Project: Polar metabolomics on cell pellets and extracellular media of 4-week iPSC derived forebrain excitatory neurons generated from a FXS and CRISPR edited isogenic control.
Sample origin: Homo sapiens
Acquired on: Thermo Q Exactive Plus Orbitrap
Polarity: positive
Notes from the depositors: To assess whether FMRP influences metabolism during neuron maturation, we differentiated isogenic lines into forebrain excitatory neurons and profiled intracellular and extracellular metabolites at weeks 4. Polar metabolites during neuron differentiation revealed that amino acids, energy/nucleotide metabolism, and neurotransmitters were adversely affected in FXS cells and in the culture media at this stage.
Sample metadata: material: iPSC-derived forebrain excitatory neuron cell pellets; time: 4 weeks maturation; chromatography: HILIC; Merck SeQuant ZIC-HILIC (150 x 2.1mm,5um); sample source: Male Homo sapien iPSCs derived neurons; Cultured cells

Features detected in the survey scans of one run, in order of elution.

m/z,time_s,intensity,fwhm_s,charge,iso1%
286.311,903,5.2e4,93,-,-
200.165,903,4.2e4,106,-,-
124.004,903,4.1e4,48,-,-
106.053,903,3.7e4,12,-,-
326.280,903,3.4e4,19,-,-
281.164,904,4.3e4,47,-,-
429.279,904,4.1e4,26,-,-
199.015,904,3.0e4,9,-,-
200.128,906,4.1e4,125,-,-
171.077,906,3.6e4,15,-,-
235.181,907,4.3e4,131,-,-
114.105,907,3.7e4,26,-,-
160.965,907,3.6e4,15,-,-
454.870,907,3.6e4,36,-,-
141.091,909,3.8e4,13,-,-
351.937,910,6.9e4,125,-,-
182.118,910,4.7e4,57,-,-
220.170,910,4.0e4,31,-,-
188.092,910,4.0e4,13,-,-
227.164,910,3.0e4,28,-,-
142.098,910,2.8e4,13,-,-
452.881,912,5.8e4,153,-,-
202.918,912,5.4e4,198,-,-
79.042,912,4.0e4,36,-,-
84.064,912,4.0e4,26,-,-
224.165,912,3.3e4,13,-,-
144.982,913,7.4e5,39,-,-
195.113,913,3.3e4,26,-,-
136.112,913,2.8e4,7,-,-
126.078,913,2.8e4,15,-,-
197.009,915,6.8e4,162,-,-
139.076,916,4.3e4,87,-,-
159.077,916,3.6e4,19,-,-
365.207,916,3.6e4,48,-,-
131.082,918,5.4e4,210,-,-
190.144,918,4.1e4,15,-,-
311.269,918,3.9e4,16,-,-
184.920,918,3.7e4,16,-,-
273.960,919,5.0e4,60,-,-
378.900,919,3.9e4,23,-,-
162.113,919,3.6e4,15,-,-
260.912,919,3.4e4,12,-,-
225.196,919,3.1e4,16,-,-
123.117,920,4.3e4,19,-,-
213.094,920,3.9e4,42,-,-
197.154,920,3.1e4,17,-,-
212.165,922,4.9e4,44,-,-
113.104,922,3.2e4,10,-,-
438.841,923,5.1e4,73,-,-
340.268,925,5.6e4,179,-,-
125.096,925,3.9e4,15,-,-
136.112,925,3.7e4,9,-,-
186.149,926,5.7e4,79,-,-
179.093,926,4.2e4,19,-,-
198.001,928,6.3e4,151,-,-
198.149,928,3.4e4,26,-,-
167.154,928,3.2e4,10,-,-
256.984,931,4.7e4,83,-,-
254.175,931,4.7e4,84,-,-
234.149,931,3.9e4,39,-,-
373.322,932,4.1e4,61,-,-
217.191,932,3.8e4,19,-,-
241.216,932,3.8e4,9,-,-
140.021,932,3.8e4,20,-,-
88.079,934,5.3e4,12,-,-
211.108,934,5.0e4,23,-,-
392.287,934,3.7e4,22,-,-
398.265,935,4.5e4,29,-,-
115.051,935,4.4e4,61,-,-
227.201,935,3.5e4,28,-,-
264.889,935,3.3e4,13,-,-
198.128,935,3.3e4,16,-,-
195.088,936,4.9e4,82,-,-
173.129,936,4.8e4,64,-,-
186.124,936,4.5e4,38,-,-
203.184,936,4.3e4,38,-,-
199.170,936,4.2e4,16,-,-
212.128,936,3.7e4,32,-,-
196.126,936,3.6e4,12,-,-
229.236,936,3.4e4,9,-,-
99.067,936,3.1e4,19,-,-
114.105,938,5.0e4,13,-,-
197.092,938,4.5e4,61,-,-
183.102,938,4.3e4,54,-,-
193.123,938,4.2e4,20,-,-
266.080,938,4.1e4,10,-,-
212.033,938,3.9e4,67,-,-
220.206,938,2.8e4,12,-,-
297.960,939,8.9e4,115,-,-
188.092,939,3.7e4,16,-,-
159.077,939,3.6e4,29,-,-
159.162,939,3.5e4,34,-,-
126.078,939,3.4e4,22,-,-
140.959,939,3.4e4,12,-,-
129.139,941,5.2e4,76,-,-
201.160,941,4.6e4,50,-,-
168.066,941,4.1e4,13,-,-
212.085,941,3.9e4,23,-,-
213.149,941,3.6e4,25,-,-
232.181,942,3.3e4,13,-,-
217.191,942,3.1e4,19,-,-
209.154,944,5.0e4,153,-,-
123.067,944,4.6e4,25,-,-
141.091,944,4.0e4,25,-,-
126.075,944,3.5e4,6,-,-
85.085,944,2.9e4,7,-,-
197.017,945,8.9e4,93,-,-
122.970,945,3.6e4,13,-,-
123.117,945,3.5e4,36,-,-
105.070,945,3.4e4,19,-,-
162.113,948,4.4e4,17,-,-
174.149,948,3.7e4,31,-,-
398.265,948,3.6e4,25,-,-
142.142,948,3.4e4,22,-,-
266.080,950,4.4e4,35,-,-
136.112,950,3.4e4,15,-,-
96.958,951,4.3e4,71,-,-
121.102,951,3.4e4,20,-,-
200.201,953,4.4e4,32,-,-
130.050,953,4.3e4,15,-,-
238.180,953,4.1e4,39,-,-
264.889,953,3.5e4,10,-,-
175.090,953,3.2e4,9,-,-
296.926,954,1.2e5,58,-,-
290.269,954,4.6e4,70,-,-
153.077,954,4.6e4,31,-,-
133.086,954,4.6e4,63,-,-
260.912,954,3.4e4,23,-,-
185.117,954,3.3e4,16,-,-
202.922,955,1.9e5,70,-,-
187.945,955,6.0e4,84,-,-
107.086,955,4.2e4,73,-,-
142.098,955,4.0e4,20,-,-
170.093,955,3.8e4,22,-,-
112.040,955,3.7e4,31,-,-
195.113,955,3.6e4,16,-,-
199.170,955,3.5e4,7,-,-
126.103,957,2.8e4,19,-,-
120.973,958,2.0e5,204,-,-
167.154,958,4.8e4,38,-,-
179.092,958,3.7e4,13,-,-
229.236,958,3.1e4,13,-,-
272.258,958,3.1e4,10,-,-
136.950,960,1.3e5,48,-,-
219.983,960,6.0e4,79,-,-
79.042,960,4.8e4,26,-,-
119.090,960,4.2e4,39,-,-
164.921,960,4.1e4,57,-,-
74.100,961,7.5e4,6,-,-
230.175,961,5.8e4,7,-,-
182.118,961,4.1e4,19,-,-
162.929,963,7.3e4,172,-,-
326.280,963,4.2e4,16,-,-
216.123,963,4.0e4,17,-,-
224.165,963,4.0e4,7,-,-
147.065,963,3.4e4,9,-,-
211.108,963,3.0e4,13,-,-
226.937,964,2.4e5,47,-,-
212.085,964,4.0e4,9,-,-
127.062,964,3.8e4,28,-,-
284.927,964,3.4e4,23,-,-
296.052,964,3.2e4,12,-,-
374.903,966,1.3e5,153,-,-
161.999,966,5.9e4,141,-,-
200.238,966,4.4e4,39,-,-
264.889,966,4.0e4,19,-,-
162.113,966,3.8e4,17,-,-
227.200,966,2.9e4,10,-,-
185.117,969,4.9e4,20,-,-
212.033,969,4.3e4,26,-,-
195.088,969,4.2e4,10,-,-
160.965,970,4.9e4,44,-,-
228.934,970,4.3e4,31,-,-
139.075,970,4.2e4,10,-,-
242.914,970,3.8e4,13,-,-
145.934,970,3.7e4,20,-,-
127.123,971,4.7e4,20,-,-
214.253,971,4.5e4,87,-,-
105.070,971,3.6e4,10,-,-
187.144,971,3.1e4,7,-,-
204.123,973,3.8e4,16,-,-
74.101,973,3.6e4,13,-,-
175.090,973,3.1e4,7,-,-
186.944,974,3.6e5,118,-,-
160.901,974,5.3e4,15,-,-
143.118,974,4.6e4,57,-,-
223.154,974,4.4e4,22,-,-
165.113,974,4.0e4,19,-,-
202.144,974,3.5e4,26,-,-
144.928,976,6.0e5,61,-,-
240.143,976,4.7e4,58,-,-
311.269,976,3.0e4,13,-,-
78.956,977,5.8e4,231,-,-
242.879,979,4.3e4,16,-,-
159.077,979,4.0e4,16,-,-
140.959,979,3.3e4,28,-,-
146.926,980,4.6e4,44,-,-
322.880,980,4.1e4,15,-,-
362.898,982,5.9e4,44,-,-
400.857,982,4.8e4,35,-,-
130.050,982,4.5e4,19,-,-
195.088,985,3.6e4,6,-,-
